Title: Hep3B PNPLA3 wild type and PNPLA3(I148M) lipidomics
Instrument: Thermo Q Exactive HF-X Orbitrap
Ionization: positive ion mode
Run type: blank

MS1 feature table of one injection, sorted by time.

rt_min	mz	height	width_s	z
10.64	244.0857	8.4e4	7	-
10.65	624.4170	1.9e5	30	1
10.65	1392.2206	1.1e5	6	-
10.65	210.9776	9.5e4	46	-
10.65	718.5295	9.4e4	8	-
10.65	261.9610	7.6e4	19	-
10.67	492.3644	1.2e5	6	-
10.67	725.6545	1.0e5	45	-
10.67	225.1960	9.0e4	7	-
10.67	283.1898	8.8e4	33	-
10.67	430.3641	7.8e4	6	-
10.69	711.6983	2.0e5	6	-
10.69	834.2206	1.1e5	14	1
10.69	272.2582	9.2e4	46	-
10.69	563.5329	8.4e4	9	-
10.69	702.5022	8.1e4	9	-
10.70	498.3999	1.1e5	110	-
10.70	305.2683	1.1e5	205	-
10.70	667.4487	1.0e5	18	-
10.70	211.1691	8.7e4	41	-
10.70	260.1855	8.6e4	54	-
10.72	649.6509	9.7e4	19	-
10.72	299.2212	8.5e4	98	-
10.72	879.6453	8.4e4	10	-
10.73	331.2080	1.1e5	42	-
10.73	300.2529	1.0e5	9	-
10.73	816.7825	8.8e4	8	-
10.75	612.1823	1.7e5	30	-
10.75	272.9480	1.1e5	7	-
10.75	358.2950	1.1e5	43	-
10.75	371.2275	9.6e4	38	-
10.75	288.1804	9.2e4	51	-
10.75	204.1229	8.8e4	14	-
10.76	651.4283	2.0e5	36	-
10.76	279.1583	1.2e5	145	-
10.76	377.3027	1.1e5	32	-
10.76	272.1551	1.1e5	11	-
10.76	548.5243	9.7e4	6	-
10.76	316.2481	8.4e4	6	-
10.76	231.1202	8.3e4	95	-
